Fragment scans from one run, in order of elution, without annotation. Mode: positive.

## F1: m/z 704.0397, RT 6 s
84.079:7 602.014:8 622.026:9 644.009:100 645.012:15 685.975:5

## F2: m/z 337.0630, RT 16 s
132.003:66 138.053:19 146.020:65 160.036:12 175.047:20 178.010:29 203.076:39 204.026:94 221.055:13 233.052:25 235.066:17 261.047:18 279.057:95 337.062:100

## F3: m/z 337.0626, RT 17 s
132.005:20 135.003:18 146.017:10 152.009:9 169.037:100 170.039:9 175.046:15 203.078:18 204.024:27 231.057:26 261.045:9 279.057:37 289.058:10 337.062:35

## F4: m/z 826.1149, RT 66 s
188.072:33 205.098:9 622.029:100 623.036:14 624.035:2

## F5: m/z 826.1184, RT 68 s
146.062:3 188.072:30 189.077:4 205.098:13 206.101:2 540.008:2 622.028:100 623.034:16 624.034:2

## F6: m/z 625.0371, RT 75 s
393.972:3 455.989:2 475.994:3 477.991:4 540.007:12 558.016:4 622.029:100 623.031:19

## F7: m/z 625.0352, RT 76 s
393.971:2 455.991:2 475.995:2 477.990:4 540.006:12 558.017:4 622.028:100 623.031:19

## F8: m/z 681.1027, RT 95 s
477.993:5 540.011:13 622.027:100 623.029:22

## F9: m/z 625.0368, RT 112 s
393.972:3 475.995:2 477.991:4 540.006:11 558.016:4 622.029:100 623.031:19

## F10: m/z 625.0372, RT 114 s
393.972:2 455.987:3 475.994:2 477.990:5 540.007:12 558.018:4 622.029:100 623.032:19

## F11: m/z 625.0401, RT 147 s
393.972:3 413.978:2 455.988:2 475.996:3 477.991:5 540.007:13 558.017:4 622.029:100 623.032:19

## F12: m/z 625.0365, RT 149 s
393.972:3 455.988:2 475.994:3 477.990:4 540.007:11 558.017:3 622.028:100 623.031:19

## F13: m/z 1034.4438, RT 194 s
359.172:9 429.180:9 446.200:12 447.191:10 515.224:8 617.255:13 644.013:12 658.266:12 686.276:9 704.291:13 721.325:8 1016.438:13 1017.428:8 1034.445:100

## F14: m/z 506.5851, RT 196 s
86.097:6 110.071:59 138.067:12 171.114:7 178.134:32 203.139:4 206.131:9 223.156:100 251.151:80 290.162:23 308.174:14 393.263:9 421.254:8 492.292:5

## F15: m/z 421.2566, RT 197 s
86.096:9 110.072:100 111.074:11 138.066:10 159.093:20 178.134:44 201.123:15 223.157:86 224.158:12 251.151:86 252.153:12 290.162:83 291.165:15 308.173:39

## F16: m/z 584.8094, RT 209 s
70.065:21 126.055:27 141.103:41 169.097:48 183.150:46 195.114:25 403.711:30 452.240:94 452.741:49 453.239:21 500.767:100 501.267:46 501.766:19 558.020:28

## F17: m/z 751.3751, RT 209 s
86.097:10 129.051:8 175.119:20 216.106:7 233.096:11 261.091:23 374.174:7 389.251:8 500.770:7 621.333:8 622.029:6 656.330:6 659.321:7 751.374:100

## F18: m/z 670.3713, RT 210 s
105.067:32 159.093:23 216.099:100 239.151:19 240.135:17 242.153:17 324.154:18 329.181:28 333.192:47 457.242:25 622.033:18 656.341:87 657.341:50 670.370:75

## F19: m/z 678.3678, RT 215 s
173.129:100 174.133:13 175.120:11 201.124:33 240.134:10 258.146:14 304.162:6 327.167:9 339.201:5 345.178:8 440.249:6 625.336:8 642.358:36 643.361:11

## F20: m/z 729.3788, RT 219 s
127.090:4 155.082:10 187.144:20 190.084:10 201.125:7 215.139:11 270.105:5 287.136:100 288.138:15 330.169:57 331.169:9 415.256:7 443.251:7 729.379:6

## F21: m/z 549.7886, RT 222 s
110.071:100 111.073:12 158.093:10 159.092:32 165.077:11 169.079:15 175.119:29 246.109:10 251.128:12 271.179:14 296.152:46 297.155:10 324.146:21 549.788:33

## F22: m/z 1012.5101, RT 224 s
169.096:8 195.113:4 363.208:5 377.261:6 395.229:3 405.253:9 650.315:7 660.365:3 747.362:12 748.380:11 844.421:82 845.424:36 846.422:13 1012.508:100

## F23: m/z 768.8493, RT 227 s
159.077:32 175.118:20 187.072:67 274.104:45 313.115:28 331.126:20 445.251:74 460.170:26 574.295:52 645.331:100 646.333:40 758.416:63 759.420:20 768.849:37

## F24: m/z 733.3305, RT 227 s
120.079:16 175.073:18 175.121:18 185.056:33 187.071:24 203.067:17 242.078:53 260.087:16 445.254:55 446.259:16 574.294:41 575.295:15 645.331:100 646.335:29

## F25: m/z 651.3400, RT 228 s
136.076:45 145.061:12 165.055:20 182.082:56 193.098:14 239.104:39 259.105:15 296.123:10 440.176:11 540.302:20 554.298:100 554.801:56 555.302:28 602.824:11

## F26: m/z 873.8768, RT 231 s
156.078:15 213.100:9 240.135:23 268.130:11 337.150:10 369.199:9 382.172:14 440.236:17 527.270:29 528.275:9 674.336:26 675.340:9 865.857:9 873.877:100

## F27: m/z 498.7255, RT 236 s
103.054:8 110.072:37 120.081:100 121.084:10 149.060:4 166.086:21 167.088:9 225.101:6 237.138:4 282.119:6 334.154:8 352.162:21 353.166:5 496.213:7

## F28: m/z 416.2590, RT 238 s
86.095:12 110.071:23 129.104:8 130.087:19 147.113:10 176.083:22 183.148:39 211.146:24 221.104:86 222.106:13 249.099:100 250.103:14 260.199:7 362.182:21

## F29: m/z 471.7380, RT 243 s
86.096:92 110.071:93 132.102:42 159.092:46 165.077:20 169.077:21 173.130:17 296.152:100 297.154:18 306.121:42 324.146:85 325.149:18 435.179:23 453.188:17

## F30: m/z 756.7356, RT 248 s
86.097:4 101.072:6 173.130:100 174.133:7 201.124:21 202.127:4 212.143:4 240.135:7 258.146:13 327.168:7 339.203:3 345.177:5 440.253:6 720.875:4

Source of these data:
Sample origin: Homo sapiens
Mass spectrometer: maXis
This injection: material: blood plasma; method: C18 reverse phase, positive ESI, Bruker maXis Impact HD; clinical group: healthy; extract: ethanol-water (9:1)
Data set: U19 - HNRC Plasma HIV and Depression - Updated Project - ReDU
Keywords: HNRC, Plasma, HIV, Depression
